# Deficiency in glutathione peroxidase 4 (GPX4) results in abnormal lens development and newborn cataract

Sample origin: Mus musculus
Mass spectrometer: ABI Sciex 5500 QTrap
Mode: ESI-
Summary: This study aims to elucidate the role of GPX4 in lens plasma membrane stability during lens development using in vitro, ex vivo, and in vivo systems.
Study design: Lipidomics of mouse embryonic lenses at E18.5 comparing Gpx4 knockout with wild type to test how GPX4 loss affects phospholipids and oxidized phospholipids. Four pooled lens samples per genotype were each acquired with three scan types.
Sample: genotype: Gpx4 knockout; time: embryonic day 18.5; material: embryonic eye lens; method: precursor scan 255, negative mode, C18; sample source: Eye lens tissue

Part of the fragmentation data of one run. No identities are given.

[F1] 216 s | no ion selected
Mass:
322.00; 339.60; 359.25; 378.20; 391.86; 452.28; 460.00; 480.85; 504.25; 532.00; 540.43
Height:
359; 211; 113; 113; 92; 1000; 42; 35; 56; 113; 331

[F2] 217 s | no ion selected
Mass:
301.40; 335.00; 359.00; 380.00; 387.25; 392.00; 426.40; 452.23; 462.80; 480.00; 540.38; 591.40; 601.18; 780.00
Height:
23; 15; 217; 30; 30; 118; 23; 1000; 15; 57; 148; 23; 38; 38

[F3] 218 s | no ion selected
Mass:
322.69; 349.40; 378.36; 391.28; 398.87; 413.00; 452.42; 461.71; 533.75; 540.27
Height:
103; 44; 250; 221; 257; 132; 1000; 22; 59; 662

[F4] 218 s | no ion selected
Mass:
338.24; 393.00; 401.87; 421.71; 452.29; 480.50; 515.40; 527.33; 540.71
Height:
339; 196; 500; 107; 1000; 179; 107; 250; 464

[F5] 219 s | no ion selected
Mass:
324.85; 342.14; 359.24; 372.00; 401.88; 438.64; 452.13; 482.50; 489.75; 494.82; 532.00; 540.19; 549.18; 567.00
Height:
31; 69; 44; 100; 62; 106; 1000; 50; 69; 62; 150; 425; 62; 56

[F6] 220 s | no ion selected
Mass:
303.25; 358.85; 399.25; 412.00; 428.29; 452.37; 479.71; 511.71; 540.52; 555.12; 579.40; 717.29
Height:
130; 1000; 116; 217; 87; 594; 87; 43; 333; 87; 174; 43

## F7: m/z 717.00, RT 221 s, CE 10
Mass:
376.96; 448.92; 468.95; 525.05; 531.00; 532.92; 536.90; 553.00; 612.95; 656.89; 676.90; 696.94; 698.81; 716.91
Height:
273; 336; 300; 309; 627; 509; 300; 482; 364; 364; 345; 518; 555; 1000

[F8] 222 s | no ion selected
Mass:
300.80; 340.83; 350.50; 353.80; 361.00; 391.25; 403.69; 419.12; 437.09; 452.13; 462.38; 473.80; 479.76; 540.10
Height:
57; 144; 46; 46; 69; 46; 98; 80; 46; 1000; 69; 167; 40; 259

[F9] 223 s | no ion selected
Mass:
321.93; 339.31; 351.71; 359.37; 400.92; 452.25; 522.50; 540.21
Height:
456; 175; 53; 421; 351; 1000; 421; 947

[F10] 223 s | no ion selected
Mass:
304.82; 350.50; 373.25; 385.40; 404.50; 429.18; 432.82; 445.80; 452.29; 480.94; 511.00; 536.50; 540.38; 612.86
Height:
83; 17; 66; 50; 198; 83; 223; 33; 1000; 91; 66; 33; 446; 99

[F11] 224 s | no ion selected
Mass:
314.00; 319.83; 339.06; 358.98; 383.40; 404.36; 409.24; 422.69; 452.08; 471.18; 493.00; 525.09; 540.12; 573.82
Height:
133; 300; 933; 1000; 300; 333; 117; 233; 467; 167; 133; 433; 467; 233

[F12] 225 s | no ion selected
Mass:
302.00; 314.12; 342.67; 355.40; 359.33; 381.50; 392.19; 409.33; 431.25; 440.00; 452.54; 511.70; 540.48; 594.75
Height:
267; 80; 107; 160; 373; 213; 187; 107; 107; 213; 1000; 560; 453; 200

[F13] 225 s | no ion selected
Mass:
322.60; 358.92; 392.24; 401.18; 452.18; 480.11; 491.00; 525.43; 540.27; 692.00
Height:
211; 1000; 123; 175; 544; 246; 421; 175; 386; 70

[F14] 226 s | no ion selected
Mass:
342.25; 358.71; 378.82; 392.75; 410.21; 452.24; 480.11; 492.60; 540.11
Height:
286; 43; 357; 114; 314; 1000; 271; 100; 671

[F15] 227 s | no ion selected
Mass:
358.61; 392.17; 409.56; 420.83; 452.14; 524.57; 540.09; 574.75; 643.57
Height:
1000; 196; 283; 326; 891; 217; 717; 174; 217

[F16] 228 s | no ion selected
Mass:
358.60; 378.50; 391.14; 403.33; 422.50; 442.60; 452.29; 485.00; 491.29; 532.40; 540.43; 602.20
Height:
240; 40; 240; 300; 80; 140; 1000; 420; 60; 160; 700; 80

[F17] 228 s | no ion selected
Mass:
334.00; 340.00; 362.00; 368.50; 389.17; 398.75; 452.06; 480.50; 535.50; 540.49; 744.50; 771.20; 961.88
Height:
111; 222; 333; 56; 778; 444; 1000; 222; 56; 1000; 278; 111; 167

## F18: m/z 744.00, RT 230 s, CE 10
Mass:
310.90; 337.91; 359.11; 384.95; 407.02; 416.05; 484.94; 535.96; 539.98; 543.96; 663.85; 683.87; 703.91; 743.90
Height:
161; 169; 231; 269; 246; 231; 169; 177; 369; 200; 392; 185; 315; 1000

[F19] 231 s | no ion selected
Mass:
321.50; 339.50; 351.76; 358.86; 376.71; 399.36; 427.50; 442.50; 452.24; 531.00; 540.59
Height:
26; 156; 91; 299; 39; 130; 104; 26; 1000; 52; 545

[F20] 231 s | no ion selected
Mass:
308.00; 322.33; 340.00; 376.89; 393.76; 409.25; 420.14; 452.02; 523.00; 540.19
Height:
333; 222; 540; 302; 206; 381; 270; 1000; 333; 651

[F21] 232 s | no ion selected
Mass:
322.17; 359.09; 392.47; 400.87; 409.11; 452.28; 478.50; 492.71; 524.12; 540.38
Height:
225; 200; 850; 275; 175; 1000; 450; 75; 150; 900

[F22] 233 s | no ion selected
Mass:
359.08; 410.67; 416.15; 435.29; 452.03; 480.50; 524.26; 530.00; 540.54; 627.75
Height:
411; 211; 53; 32; 1000; 42; 137; 84; 758; 158

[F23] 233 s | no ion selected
Mass:
321.17; 336.80; 358.91; 407.20; 452.02; 466.29; 481.33; 501.71; 524.55; 529.00; 540.40
Height:
373; 68; 542; 458; 508; 102; 237; 51; 136; 203; 1000

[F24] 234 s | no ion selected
Mass:
314.60; 343.00; 359.57; 368.36; 390.00; 397.67; 452.04; 480.57; 508.00; 524.20; 531.60; 540.35
Height:
300; 233; 167; 83; 183; 233; 317; 183; 67; 67; 117; 1000

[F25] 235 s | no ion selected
Mass:
302.00; 320.64; 358.76; 363.25; 378.86; 385.86; 403.33; 424.12; 452.06; 474.00; 532.12; 540.52; 692.69; 949.75
Height:
156; 130; 428; 104; 156; 221; 571; 234; 1000; 104; 286; 506; 182; 104

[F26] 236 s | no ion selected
Mass:
319.57; 340.83; 359.17; 392.00; 399.40; 403.00; 408.75; 421.00; 426.31; 452.42; 480.33; 491.20; 524.60; 540.21
Height:
172; 310; 552; 276; 103; 86; 138; 448; 241; 310; 138; 69; 121; 1000

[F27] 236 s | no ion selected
Mass:
321.57; 338.85; 358.67; 362.80; 374.82; 392.78; 423.50; 452.08; 471.00; 480.00; 524.00; 531.43; 540.83; 717.60
Height:
109; 54; 261; 43; 109; 478; 185; 1000; 163; 261; 196; 239; 761; 65

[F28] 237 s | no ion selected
Mass:
319.19; 351.67; 358.80; 377.55; 385.67; 393.11; 411.29; 423.25; 452.11; 480.06; 507.57; 531.75; 540.25; 698.00
Height:
156; 125; 125; 125; 219; 109; 234; 125; 422; 781; 156; 125; 1000; 125

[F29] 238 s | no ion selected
Mass:
323.27; 340.75; 359.10; 378.60; 392.82; 409.50; 430.00; 452.27; 480.67; 495.76; 524.13; 532.29; 540.43; 667.37
Height:
132; 88; 352; 165; 176; 143; 176; 341; 88; 187; 319; 66; 1000; 385

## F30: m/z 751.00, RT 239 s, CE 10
Mass:
338.95; 404.99; 412.92; 420.85; 458.97; 478.89; 508.86; 526.95; 546.91; 550.91; 590.89; 630.91; 710.93; 750.87
Height:
265; 221; 360; 243; 243; 331; 287; 235; 404; 250; 279; 346; 257; 1000
